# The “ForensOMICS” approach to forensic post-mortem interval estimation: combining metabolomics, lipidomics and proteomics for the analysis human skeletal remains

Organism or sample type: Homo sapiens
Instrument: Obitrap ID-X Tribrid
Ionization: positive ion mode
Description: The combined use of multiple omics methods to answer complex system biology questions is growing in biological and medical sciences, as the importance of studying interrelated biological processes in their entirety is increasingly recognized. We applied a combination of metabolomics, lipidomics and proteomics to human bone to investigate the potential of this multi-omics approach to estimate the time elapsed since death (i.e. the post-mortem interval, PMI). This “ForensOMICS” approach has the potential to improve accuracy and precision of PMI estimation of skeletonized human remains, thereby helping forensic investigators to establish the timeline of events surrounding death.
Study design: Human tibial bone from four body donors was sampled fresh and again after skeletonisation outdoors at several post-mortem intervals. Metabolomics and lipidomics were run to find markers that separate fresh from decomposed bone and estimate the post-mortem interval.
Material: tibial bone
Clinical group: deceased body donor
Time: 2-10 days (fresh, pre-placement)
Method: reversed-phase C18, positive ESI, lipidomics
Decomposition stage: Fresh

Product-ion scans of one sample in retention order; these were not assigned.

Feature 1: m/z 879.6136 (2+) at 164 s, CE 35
142.756|9
172.086|11
173.459|83
177.112|100
177.615|12
182.808|11
213.671|10
221.139|38
242.431|12
257.913|12
265.165|13
267.182|14
282.192|18
341.344|12
342.348|12
353.218|17
375.144|14
385.369|20
412.420|13
508.324|11
554.485|13
751.802|12
871.602|31
942.219|12
1224.728|16
1389.979|20
1456.415|13
1494.677|16
1693.856|15

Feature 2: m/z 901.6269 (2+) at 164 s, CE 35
146.529|12
147.325|11
147.345|17
147.355|56
147.365|29
147.375|15
147.667|12
173.463|100
175.096|18
177.112|81
177.413|13
199.126|16
211.092|13
221.139|46
225.342|15
329.846|15
341.344|27
375.345|17
385.370|19
405.756|16
483.556|17
529.461|16
894.111|21
903.133|28
1401.024|17

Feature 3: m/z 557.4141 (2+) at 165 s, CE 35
108.926|6
110.891|7
110.976|7
117.091|12
119.567|6
119.939|7
129.991|7
131.675|8
133.086|100
173.456|64
173.465|72
177.112|27
181.403|8
189.282|10
189.767|8
199.125|10
221.139|30
223.374|9
237.556|10
261.050|10
298.671|10
298.791|9
549.649|11
555.361|10
682.109|10
740.459|12
965.722|11
1096.748|12

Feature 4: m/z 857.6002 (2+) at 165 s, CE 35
161.117|11
173.456|64
173.466|46
175.097|12
177.112|100
178.116|13
199.125|13
219.122|9
221.139|56
222.142|12
229.651|11
239.149|12
243.151|9
265.165|10
283.175|13
327.201|9
341.342|24
342.347|11
353.218|18
385.369|23
386.372|10
397.244|18
571.670|9
849.586|28
850.086|26
917.570|10
1005.627|10
1093.674|12
1137.698|16
1213.887|9
1269.782|10
1301.931|14
1346.958|12
1357.821|9
1389.978|17
1433.998|13

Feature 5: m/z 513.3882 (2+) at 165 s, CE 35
117.091|8
131.070|6
133.086|100
134.089|9
173.454|12
173.463|68
177.112|54
199.125|18
199.628|6
211.205|7
221.139|23
239.150|5
265.165|6
306.071|5
309.190|7
313.309|5
322.940|5
327.202|7
328.205|15
357.338|6
384.237|15
384.739|8
397.244|5
415.256|6
431.437|5
459.282|6
496.394|7
503.307|8
534.918|5
547.333|10
564.357|5
591.360|11
679.415|6
696.441|8
788.610|8
832.641|7

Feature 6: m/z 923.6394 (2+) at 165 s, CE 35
161.118|9
163.363|11
170.307|11
173.459|100
174.048|10
176.899|9
177.112|33
181.897|9
199.625|10
210.723|10
221.138|27
221.423|12
221.661|9
226.437|9
246.402|11
252.408|10
257.071|13
283.174|13
330.818|13
342.343|12
373.947|12
410.184|12
461.980|12
705.573|12
1158.501|14

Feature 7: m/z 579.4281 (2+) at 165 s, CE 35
111.117|6
117.091|11
124.081|5
131.070|8
133.086|100
134.089|6
143.015|4
155.099|5
159.823|4
173.459|88
177.112|43
199.125|14
206.915|4
221.139|30
221.759|5
271.502|5
313.310|12
357.337|6
366.973|5
385.695|6
450.275|9
459.290|5
608.387|7
635.384|9
655.423|6
679.412|9
696.439|7
723.438|12
724.445|6
784.497|6
817.639|5
828.520|8
876.660|8
920.688|10
964.712|7
1008.743|9

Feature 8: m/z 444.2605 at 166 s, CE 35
89.060|30
119.957|18
121.065|39
315.181|100

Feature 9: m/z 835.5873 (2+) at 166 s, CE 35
147.351|11
147.360|19
155.099|13
173.462|45
175.096|9
177.112|100
199.125|29
221.139|40
229.652|10
230.153|9
265.165|17
283.175|16
341.342|13
342.345|10
353.218|13
385.369|19
386.373|14
397.244|14
827.573|21
828.073|11
837.089|13
916.564|9
1049.636|13
1093.677|10
1137.698|19
1181.740|12
1213.887|10
1225.753|12
1269.769|10
1301.932|16
1302.937|9
1345.954|11
1346.950|9
1389.991|14
1434.005|9
1478.040|19

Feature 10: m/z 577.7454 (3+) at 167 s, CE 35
143.129|8
155.100|10
163.073|9
168.952|11
173.459|100
177.112|52
198.479|10
212.512|10
214.024|11
218.277|11
221.139|23
221.641|14
242.592|10
259.373|10
353.219|12
393.381|12
464.351|29
559.292|11
680.409|10
718.825|12
814.384|10

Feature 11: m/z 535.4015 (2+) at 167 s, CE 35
117.091|6
129.102|14
131.071|6
133.086|100
147.329|6
147.338|6
147.348|7
147.358|18
147.368|9
155.099|5
173.458|37
174.124|6
177.112|50
194.126|5
199.125|14
221.139|24
243.151|9
308.295|8
309.191|6
336.290|9
362.305|6
406.250|20
406.751|8
464.348|7
503.306|8
547.335|11
574.572|6
591.358|10
608.385|9
629.424|6
652.413|13
661.335|5
679.411|10
696.441|9
740.463|9
832.638|6

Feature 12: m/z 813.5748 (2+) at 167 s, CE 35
161.118|8
173.456|28
173.466|20
175.097|13
177.112|100
199.125|15
221.139|52
229.652|11
243.152|12
251.665|9
265.165|13
283.175|14
309.191|16
341.342|33
353.218|17
355.793|13
385.369|25
397.243|12
805.062|16
805.561|29
813.573|48
1004.616|12
1092.669|10
1137.704|17
1169.850|8
1181.730|9
1212.880|9
1213.882|10
1256.904|9
1300.927|11
1301.931|12
1344.961|13
1345.959|14
1388.979|10
1389.983|13
1434.016|8

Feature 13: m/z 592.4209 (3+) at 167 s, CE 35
147.337|11
147.345|19
147.356|51
147.367|34
147.375|22
147.386|18
149.378|14
161.406|13
173.458|100
177.112|56
182.792|11
185.097|12
197.927|13
198.598|13
221.139|26
229.652|13
284.370|13
411.057|16
745.669|15
896.421|16
1019.330|16
1133.738|18
1169.240|15
1435.172|17
1463.275|16
1612.129|18

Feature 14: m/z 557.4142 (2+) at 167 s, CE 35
108.989|7
114.426|6
117.091|11
126.942|7
132.916|8
133.086|86
138.897|9
173.462|100
177.112|30
177.517|9
186.134|8
221.139|13
222.976|10
235.317|11
355.312|11
383.182|12
548.485|11
610.511|12
893.506|12

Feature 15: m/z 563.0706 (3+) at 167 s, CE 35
143.766|11
160.275|10
173.458|100
173.467|16
177.112|42
205.731|10
207.639|12
219.031|10
221.140|15
243.151|14
365.299|11
483.631|12
494.039|11
567.925|13
606.367|12

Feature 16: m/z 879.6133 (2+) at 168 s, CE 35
142.973|9
160.644|8
173.460|100
177.112|37
185.062|11
187.516|9
202.322|11
221.138|11
240.134|13
316.137|11
341.342|16
366.234|12
798.041|12
872.100|16
1337.215|13
1642.595|12

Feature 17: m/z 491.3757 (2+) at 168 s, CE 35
102.068|8
117.091|6
124.081|9
133.086|100
147.352|8
147.362|13
147.381|6
155.099|13
173.457|22
173.466|8
177.112|65
199.125|17
221.139|27
243.152|9
265.165|9
283.176|10
309.191|6
313.311|5
340.210|8
353.217|8
362.223|28
362.725|13
397.245|6
415.257|8
459.282|11
474.348|6
503.307|14
547.331|12
548.338|6
591.358|19
608.383|9
635.386|12
652.412|8
679.408|6
744.588|5
788.616|6

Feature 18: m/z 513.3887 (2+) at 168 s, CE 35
102.067|7
117.091|8
133.086|100
134.089|6
146.094|5
155.099|7
173.460|48
175.097|5
177.112|45
199.125|23
199.626|5
221.139|29
243.152|12
265.165|10
283.176|9
313.310|10
327.202|10
328.206|8
353.217|8
357.337|7
384.237|19
384.738|11
392.750|5
397.243|5
459.282|7
496.395|9
503.307|8
547.333|15
548.338|5
591.359|10
608.387|8
635.384|13
652.412|9
679.410|5
696.437|14
832.634|5

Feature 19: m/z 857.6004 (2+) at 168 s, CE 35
173.455|48
173.464|100
177.112|38
181.412|11
185.422|12
199.223|12
212.954|16
218.380|13
221.139|35
221.640|15
265.164|15
282.130|16
307.553|15
309.191|20
313.936|13
342.344|22
396.074|15
416.210|19
445.683|14
560.770|16
561.477|16
850.089|24
859.103|62
879.701|17
1042.156|17
1302.930|16

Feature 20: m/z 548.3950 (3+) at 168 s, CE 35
150.871|5
154.409|5
173.461|100
175.097|6
177.112|44
211.665|5
216.559|6
221.138|34
313.326|6
316.361|6
341.342|8
353.218|9
477.657|5
489.290|8
521.189|6
652.409|7
926.003|7

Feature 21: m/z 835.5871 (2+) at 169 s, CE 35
141.464|8
161.117|7
173.462|100
174.665|6
174.689|7
177.112|41
178.116|10
182.419|7
191.840|7
199.126|18
219.010|7
221.139|22
221.640|7
229.652|9
230.179|6
243.153|7
244.156|8
248.449|6
259.543|6
283.175|9
286.326|6
309.191|9
328.566|7
341.343|24
342.346|13
353.219|14
362.131|7
827.572|10
828.076|11
837.093|8
1037.762|8
1049.646|12
1181.723|9
1345.944|9
1478.044|15
1568.609|9

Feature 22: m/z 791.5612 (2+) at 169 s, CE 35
133.086|100
134.089|7
147.356|9
147.365|6
173.455|6
173.464|14
175.097|5
177.112|49
199.125|12
221.139|24
229.652|7
243.152|5
265.165|10
283.175|6
309.191|8
341.342|15
353.218|5
385.369|10
386.371|5
397.244|9
774.569|5
783.045|7
783.550|17
791.564|25
916.569|5
1004.622|8
1049.656|7
1092.670|6
1124.822|7
1136.696|5
1168.856|5
1212.877|8
1256.905|8
1257.903|6
1300.922|7
1345.964|8

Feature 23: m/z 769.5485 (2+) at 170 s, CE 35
131.070|6
133.086|100
134.089|7
161.117|6
173.456|9
173.466|7
177.112|49
199.125|11
221.139|32
229.652|8
243.152|6
251.665|5
265.165|9
283.176|6
309.191|7
341.342|19
353.218|10
355.793|5
385.369|14
397.245|10
761.034|7
761.535|10
769.547|27
916.570|8
960.594|7
1004.621|7
1048.646|10
1092.671|7
1124.827|6
1168.848|7
1212.877|7
1213.882|6
1256.905|7
1257.901|5
1300.926|8
1301.932|8

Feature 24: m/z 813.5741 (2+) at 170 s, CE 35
161.118|9
173.454|22
173.463|100
175.096|8
177.112|78
194.586|9
199.125|21
219.122|7
221.139|47
251.665|12
265.165|12
302.352|8
309.192|9
332.071|7
336.895|7
341.342|24
353.219|19
357.880|8
385.369|19
397.246|16
485.299|10
790.828|8
805.058|10
805.560|20
813.572|47
902.439|10
998.486|9
1004.625|11
1048.651|9
1092.674|11
1186.818|11
1212.882|10
1213.879|10
1257.908|10
1344.969|10
1581.936|9

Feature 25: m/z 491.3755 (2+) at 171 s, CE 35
97.101|7
103.697|5
119.576|7
119.887|9
124.136|6
133.086|100
138.792|7
160.579|8
173.462|78
177.112|46
179.188|10
199.126|24
217.196|10
221.139|16
265.166|16
277.406|10
305.855|10
332.686|9
336.840|13
362.224|15
459.280|11
503.305|16
515.242|13
547.333|20
591.362|13
641.202|12
739.574|10

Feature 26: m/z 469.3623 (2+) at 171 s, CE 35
103.710|4
106.834|4
108.896|5
114.476|5
117.091|8
120.053|5
121.512|5
121.947|6
124.080|5
133.086|100
134.089|8
166.508|7
168.107|6
173.458|54
173.466|14
177.104|8
177.112|45
213.277|8
214.274|8
221.139|11
223.281|8
269.538|7
276.088|7
283.175|20
284.179|10
324.677|8
340.210|17
398.297|8
452.368|13
459.281|14
503.307|14
518.313|7
547.334|20
736.848|10

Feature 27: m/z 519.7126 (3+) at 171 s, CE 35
133.086|97
134.089|13
152.494|8
154.335|8
160.127|9
173.458|100
173.467|17
176.305|10
177.112|75
221.138|32
377.915|12
411.347|11
507.416|12
516.781|12
635.380|13

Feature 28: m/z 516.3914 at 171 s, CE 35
89.060|84
138.106|55
294.182|63
516.397|100

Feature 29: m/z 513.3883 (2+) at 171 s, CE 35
117.091|8
124.080|4
131.070|5
133.086|100
134.089|10
173.456|52
173.466|28
177.112|40
199.126|15
219.123|5
221.139|20
221.640|7
239.149|5
243.152|7
248.905|4
250.776|4
252.167|4
265.165|12
283.176|8
313.309|8
327.201|20
328.205|22
353.219|8
357.337|6
384.237|13
404.578|5
496.395|13
537.735|5
547.332|12
552.494|5
608.385|9
635.385|6
746.854|6
827.994|5
832.635|8

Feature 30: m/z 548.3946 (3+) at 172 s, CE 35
147.350|14
147.359|23
155.099|20
173.461|59
175.097|14
177.112|100
178.115|13
199.125|28
199.627|19
221.139|63
221.641|13
229.652|11
239.150|10
246.297|10
265.166|10
283.176|22
309.191|20
327.203|11
341.343|15
342.344|10
353.218|10
360.291|14
362.307|12
385.369|12
397.245|9
406.248|16
540.902|19
591.359|16
608.389|13
679.411|11
680.415|10
696.437|14
723.437|12
814.076|14
904.701|9
948.713|11

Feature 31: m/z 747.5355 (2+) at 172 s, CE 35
131.070|6
133.086|100
134.089|18
155.099|5
173.455|10
173.464|32
175.097|9
177.112|49
178.116|11
199.126|8
221.139|20
221.640|7
222.142|8
243.654|5
283.176|7
309.191|11
341.342|9
353.220|5
385.369|11
393.312|6
523.887|5
661.755|6
731.545|9
740.024|16
740.528|11
749.037|27
749.540|9
907.529|6
1003.398|6
1038.779|7
1082.801|7
1125.834|9
1127.840|9
1258.909|9
1319.268|6
1476.798|7

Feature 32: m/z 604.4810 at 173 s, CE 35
127.087|14
167.166|5
177.128|6
328.041|5
334.311|43
362.306|100
362.330|8
399.939|5
410.890|5
433.344|49
434.162|5
462.371|48
490.365|89

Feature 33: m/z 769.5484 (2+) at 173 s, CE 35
131.070|6
133.086|100
134.089|5
155.099|6
173.460|56
175.097|5
177.112|44
199.125|7
207.639|5
221.139|20
229.652|6
243.152|6
251.665|5
265.164|8
288.928|4
309.191|9
341.343|10
353.218|5
380.499|5
385.369|10
397.245|4
401.804|4
761.034|8
761.538|12
769.547|22
828.520|5
985.487|4
1004.618|8
1005.622|7
1048.645|6
1124.822|5
1136.705|6
1212.872|5
1256.889|7
1300.938|8
1476.678|4

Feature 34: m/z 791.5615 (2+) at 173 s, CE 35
133.086|100
134.090|5
173.461|47
177.112|59
199.126|9
221.139|32
229.652|9
243.152|9
265.165|5
309.192|7
341.342|19
342.346|6
353.217|8
355.793|7
385.369|13
485.296|6
783.048|9
783.549|10
791.564|20
916.561|6
961.604|6
1004.624|6
1048.649|9
1092.677|8
1093.687|6
1137.710|6
1168.855|8
1169.851|8
1213.877|9
1224.759|8
1256.900|8
1257.905|10
1300.924|7
1301.936|7
1345.955|8
1389.983|6

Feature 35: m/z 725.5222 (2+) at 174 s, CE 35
131.820|9
133.086|100
133.734|6
134.089|7
134.141|7
143.376|8
149.409|7
163.773|8
173.457|92
173.466|62
175.097|8
177.112|53
178.116|10
194.426|11
199.125|9
199.627|13
221.138|27
338.973|9
341.342|17
391.163|12
717.511|21
718.012|17
735.049|9
1213.883|11

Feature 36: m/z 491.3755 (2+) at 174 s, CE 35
114.692|9
119.938|11
124.081|14
125.814|9
126.912|9
128.204|10
129.518|11
133.086|100
138.286|9
147.339|16
147.347|21
147.359|45
147.369|19
147.378|14
147.461|11
173.455|25
173.464|69
177.112|49
196.008|11
199.126|24
221.138|26
241.108|16
243.152|14
257.538|13
265.165|14
293.591|13
329.915|12
362.224|15
547.332|18
591.357|19
672.353|14

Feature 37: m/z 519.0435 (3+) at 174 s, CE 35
133.086|100
145.771|8
154.659|8
173.460|96
174.704|10
176.941|9
177.112|60
199.125|22
200.920|10
200.969|10
221.139|31
241.492|11
290.227|10
315.780|11
317.284|11
327.204|10
394.077|11
574.505|10
909.517|14

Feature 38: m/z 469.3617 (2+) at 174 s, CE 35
117.091|8
124.081|7
131.070|8
133.086|100
134.090|9
173.455|22
173.465|32
177.112|41
197.972|6
199.126|9
221.138|21
243.152|8
283.176|32
284.179|23
313.311|7
327.201|7
337.294|7
339.092|7
340.210|14
340.712|14
357.340|6
372.114|6
373.265|6
415.258|8
424.366|6
443.648|6
452.368|20
459.280|7
465.837|7
503.308|10
547.333|20
568.839|6
591.359|10
652.414|9
936.008|7
937.037|8

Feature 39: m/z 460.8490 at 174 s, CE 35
71.085|56
89.060|82
119.086|62
128.005|51
133.086|100
153.808|53
177.112|71
220.905|53
440.500|55
447.898|63
454.458|57

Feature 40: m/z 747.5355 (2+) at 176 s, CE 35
131.071|6
133.086|100
134.089|6
147.333|4
147.341|7
147.352|8
147.362|14
147.372|7
147.380|5
147.391|4
155.099|5
168.783|4
171.894|4
173.456|18
173.465|20
177.112|39
183.941|5
199.125|12
221.139|13
256.617|5
283.174|4
333.970|5
340.060|5
341.344|9
385.368|6
410.278|4
766.482|6
1048.639|6
